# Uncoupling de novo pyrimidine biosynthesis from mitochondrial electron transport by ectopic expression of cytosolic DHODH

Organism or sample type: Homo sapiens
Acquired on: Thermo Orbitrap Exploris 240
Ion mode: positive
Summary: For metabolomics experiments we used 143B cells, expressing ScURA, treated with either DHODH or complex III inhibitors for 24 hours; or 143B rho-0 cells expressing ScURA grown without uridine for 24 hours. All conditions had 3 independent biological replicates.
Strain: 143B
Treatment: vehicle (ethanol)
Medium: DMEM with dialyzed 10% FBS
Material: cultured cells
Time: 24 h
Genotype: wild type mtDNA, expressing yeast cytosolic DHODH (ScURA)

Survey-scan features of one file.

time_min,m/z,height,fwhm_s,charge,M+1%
10.39,236.998,8.7e4,12,-,-
10.39,446.084,6.7e4,8,-,-
10.43,340.894,1.2e5,21,-,-
10.44,142.948,2.8e5,31,-,-
10.44,164.930,1.9e5,24,-,-
10.44,146.165,1.1e5,15,-,-
10.44,186.912,6.4e4,19,-,-
10.44,354.036,6.1e4,22,-,-
10.46,213.094,6.4e4,6,-,-
10.47,262.907,2.4e5,20,-,-
10.47,243.158,2.0e5,12,2,28
10.47,236.957,1.1e5,29,-,-
10.47,240.925,6.0e4,15,-,-
10.52,660.056,6.3e4,9,-,-
10.57,789.078,6.5e4,41,-,-
10.58,778.988,9.3e4,12,-,-
10.60,603.024,1.1e6,12,1,18
10.60,625.006,3.5e5,12,1,18
10.60,567.962,2.1e5,16,-,-
10.60,757.006,1.0e5,13,-,-
10.60,721.946,8.5e4,17,-,-
10.60,562.994,7.6e4,13,-,-
10.60,646.988,6.0e4,14,-,-
10.61,581.042,3.9e5,11,1,16
10.61,563.978,2.0e5,12,-,-
10.61,596.945,1.5e5,12,-,-
10.61,66.452,1.2e5,10,-,-
10.61,212.090,1.1e5,8,-,-
10.61,388.181,9.6e4,11,-,-
10.61,212.088,9.6e4,19,-,-
10.61,569.056,7.0e4,14,-,-
10.65,422.036,3.4e5,11,1,12
10.65,597.942,9.6e4,12,1,53
10.65,213.095,8.9e4,21,-,-
10.65,841.952,8.3e4,12,-,-
10.65,789.146,8.3e4,6,-,-
10.65,621.942,6.8e4,11,1,55
10.66,545.980,7.6e5,14,1,10
10.66,561.944,1.3e5,14,-,-
10.66,626.100,1.2e5,11,-,-
